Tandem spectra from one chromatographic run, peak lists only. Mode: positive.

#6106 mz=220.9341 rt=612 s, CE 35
Mass	Int.
81.344	217
90.976	1000
93.812	217
98.650	223
102.618	205
118.334	203
120.185	208
125.615	193
131.576	206
173.457	681

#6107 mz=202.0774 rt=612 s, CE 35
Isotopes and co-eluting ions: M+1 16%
Mass	Int.
54.240	34
56.873	34
61.932	31
73.265	38
80.392	29
87.614	31
102.091	38
133.762	30
149.762	32
159.787	35
173.462	128
177.364	33
202.077	1000

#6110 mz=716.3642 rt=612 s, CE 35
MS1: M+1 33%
Mass	Int.
102.057	116
155.083	145
166.054	112
263.107	373
282.182	139
320.128	191
388.318	101
417.183	1000
618.387	114
623.096	104
671.286	99
716.366	156

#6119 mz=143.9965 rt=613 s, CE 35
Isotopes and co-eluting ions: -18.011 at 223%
Mass	Int.
52.058	705
59.889	693
70.920	623
72.080	787
76.013	685
78.895	674
87.106	741
98.096	1000
99.925	667

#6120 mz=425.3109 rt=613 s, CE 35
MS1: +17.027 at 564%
Mass	Int.
90.976	896
97.978	597
151.986	631
215.816	697
218.797	638
220.934	1000
233.033	721
241.228	663
247.792	753
347.165	761

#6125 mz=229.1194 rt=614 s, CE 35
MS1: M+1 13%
Mass	Int.
70.065	1000
102.985	54
132.065	134
134.916	44
229.117	102

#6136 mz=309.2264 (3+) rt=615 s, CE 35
Mass	Int.
97.425	94
97.902	93
106.932	97
123.372	103
126.955	98
128.916	119
132.027	134
169.891	131
173.460	1000
379.302	185
402.944	158
713.188	179
716.047	161
828.911	182

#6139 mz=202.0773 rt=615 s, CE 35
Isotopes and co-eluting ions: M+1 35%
Mass	Int.
102.091	39
139.148	26
141.991	31
151.906	29
157.123	29
202.077	1000

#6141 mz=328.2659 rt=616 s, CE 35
Mass	Int.
75.026	569
76.008	201
89.059	332
93.036	1000
98.984	869
117.073	282
126.088	187
138.096	208
143.188	188
283.175	203
291.713	191

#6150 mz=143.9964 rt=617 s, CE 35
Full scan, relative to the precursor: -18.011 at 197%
Mass	Int.
85.051	518
98.096	1000
100.037	520
123.049	570

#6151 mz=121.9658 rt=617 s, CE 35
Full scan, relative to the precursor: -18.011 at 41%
Mass	Int.
73.007	471
93.057	541
94.065	1000

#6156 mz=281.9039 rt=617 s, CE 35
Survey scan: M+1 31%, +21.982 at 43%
Mass	Int.
60.052	353
76.056	356
90.976	1000
151.930	316
253.309	334
271.265	324

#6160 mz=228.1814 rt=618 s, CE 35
Mass	Int.
57.070	602
70.065	1000
79.899	286
95.085	296
148.983	279
152.911	305
154.889	266
161.155	298
228.181	943

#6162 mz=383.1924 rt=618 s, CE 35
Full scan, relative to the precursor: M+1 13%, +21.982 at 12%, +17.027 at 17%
Mass	Int.
63.929	274
65.976	273
86.060	309
90.917	266
116.070	297
123.927	310
142.131	266
161.204	265
271.169	272
286.140	663
383.193	1000

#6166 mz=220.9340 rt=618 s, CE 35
Mass	Int.
58.741	270
67.661	268
73.793	248
75.201	245
90.976	1000
98.203	305
124.527	254
130.991	352
137.206	276
173.455	529
173.463	658
201.990	300

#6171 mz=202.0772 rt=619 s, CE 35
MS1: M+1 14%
Mass	Int.
58.888	31
72.081	44
82.979	38
86.019	32
88.875	33
96.984	38
102.091	63
114.091	54
195.096	46
202.077	1000

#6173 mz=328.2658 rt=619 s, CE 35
Mass	Int.
75.026	510
82.870	229
89.059	282
93.036	1000
98.984	707
233.093	224
283.174	434

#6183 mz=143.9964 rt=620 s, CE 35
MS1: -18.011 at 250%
Mass	Int.
51.426	359
52.874	321
57.776	324
62.589	361
66.782	354
67.286	311
74.845	341
82.007	366
98.096	1000
110.673	345
116.760	390

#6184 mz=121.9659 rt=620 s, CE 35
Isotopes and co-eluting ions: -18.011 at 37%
Mass	Int.
72.977	543
93.057	1000
94.065	871

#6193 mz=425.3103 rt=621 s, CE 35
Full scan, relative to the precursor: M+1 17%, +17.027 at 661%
Mass	Int.
65.977	675
67.945	625
90.976	985
117.091	632
156.177	646
179.824	591
186.974	548
220.934	1000
288.921	705
336.284	580
374.933	692
383.032	612
399.901	690

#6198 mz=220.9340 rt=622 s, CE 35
Mass	Int.
54.209	197
60.597	201
61.741	197
62.673	207
72.937	219
74.271	244
77.731	213
81.755	197
82.400	199
84.535	201
90.976	1000
156.518	224
173.457	700
214.474	233

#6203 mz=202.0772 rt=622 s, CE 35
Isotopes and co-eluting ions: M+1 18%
Mass	Int.
72.081	42
92.111	32
109.056	33
122.982	33
144.141	41
202.077	1000

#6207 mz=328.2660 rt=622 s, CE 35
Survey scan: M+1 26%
Mass	Int.
75.026	442
83.916	183
86.903	211
89.059	300
93.036	1000
98.984	884
119.847	192

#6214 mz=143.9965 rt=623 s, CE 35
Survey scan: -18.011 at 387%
Mass	Int.
68.919	695
84.080	742
86.096	949
86.934	552
98.096	1000

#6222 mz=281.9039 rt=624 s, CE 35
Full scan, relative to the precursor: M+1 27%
Mass	Int.
56.038	532
58.950	514
90.976	1000
109.864	528
123.087	530
177.176	625
188.230	562
238.101	596
264.319	521

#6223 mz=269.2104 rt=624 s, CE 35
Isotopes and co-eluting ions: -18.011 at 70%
Mass	Int.
59.856	107
62.766	111
75.422	112
75.859	105
83.419	98
99.546	110
129.292	118
150.356	104
152.961	124
153.624	119
162.374	116
173.460	1000
179.483	109
203.354	118

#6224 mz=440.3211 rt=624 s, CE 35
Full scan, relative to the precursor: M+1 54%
Mass	Int.
81.417	403
99.176	457
115.075	686
147.330	508
147.339	437
147.349	730
147.359	759
147.367	559
147.376	488
173.457	1000
221.006	421

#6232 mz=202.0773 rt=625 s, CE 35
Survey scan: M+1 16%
Mass	Int.
76.928	36
77.982	28
99.133	32
102.091	47
202.077	1000

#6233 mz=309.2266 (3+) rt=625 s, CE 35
Mass	Int.
98.982	112
99.904	93
104.377	97
154.983	181
158.122	153
173.461	1000
185.969	182
231.273	164
241.332	182
254.877	198
297.315	181
378.778	185

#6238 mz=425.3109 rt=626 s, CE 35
Mass	Int.
71.630	273
76.806	283
79.765	278
86.138	327
90.976	692
100.143	310
110.892	307
113.807	288
125.733	303
146.121	299
156.492	316
173.457	1000
207.350	305
216.588	302
227.587	314
233.566	317

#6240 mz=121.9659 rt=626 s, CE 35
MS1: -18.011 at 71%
Mass	Int.
59.942	460
68.018	478
93.057	780
94.065	1000

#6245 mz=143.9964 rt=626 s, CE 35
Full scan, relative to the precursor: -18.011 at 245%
Mass	Int.
76.005	904
80.889	1000
87.021	831
112.951	775
127.949	881
135.051	922

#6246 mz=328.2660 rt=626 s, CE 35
Mass	Int.
75.026	580
89.082	273
93.036	1000
98.984	902
99.913	268
117.073	431
133.086	266
201.830	276
256.942	308
281.054	360
304.228	516

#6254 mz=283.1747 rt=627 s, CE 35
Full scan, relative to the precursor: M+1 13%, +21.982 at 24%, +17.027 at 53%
Mass	Int.
70.065	1000
127.086	659
142.832	415
164.920	368
200.878	398

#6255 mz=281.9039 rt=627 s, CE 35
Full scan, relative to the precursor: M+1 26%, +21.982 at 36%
Mass	Int.
62.037	591
87.044	564
90.976	1000
231.820	551
270.322	596
279.032	614

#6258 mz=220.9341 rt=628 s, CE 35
Mass	Int.
55.385	186
90.976	886
106.314	192
121.407	186
122.497	176
135.404	182
155.649	216
158.351	191
173.457	1000
173.466	392
211.014	185

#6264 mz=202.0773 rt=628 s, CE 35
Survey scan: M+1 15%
Mass	Int.
58.989	37
60.058	34
67.934	38
94.913	31
99.896	33
121.101	32
140.919	36
202.077	1000

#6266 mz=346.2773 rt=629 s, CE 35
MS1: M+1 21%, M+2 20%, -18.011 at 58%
Mass	Int.
75.026	437
93.036	1000
117.072	276
147.944	147
179.134	148
189.978	163
212.038	157
242.229	177
304.229	735

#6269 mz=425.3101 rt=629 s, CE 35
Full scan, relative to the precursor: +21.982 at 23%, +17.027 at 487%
Mass	Int.
68.026	503
86.075	475
90.976	497
117.981	447
204.769	463
288.921	1000
348.659	452

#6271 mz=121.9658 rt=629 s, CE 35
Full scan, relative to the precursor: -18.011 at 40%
Mass	Int.
59.019	907
66.065	826
79.089	947
93.057	1000

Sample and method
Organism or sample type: Homo sapiens
Instrument: Obitrap ID-X Tribrid
Study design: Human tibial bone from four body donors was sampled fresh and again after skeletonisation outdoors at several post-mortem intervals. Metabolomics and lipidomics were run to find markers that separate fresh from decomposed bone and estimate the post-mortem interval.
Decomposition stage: Skeletonised
Time: 872 days post-mortem
Material: tibial bone
Clinical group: deceased body donor
Method: HILIC, positive ESI, metabolomics
Title: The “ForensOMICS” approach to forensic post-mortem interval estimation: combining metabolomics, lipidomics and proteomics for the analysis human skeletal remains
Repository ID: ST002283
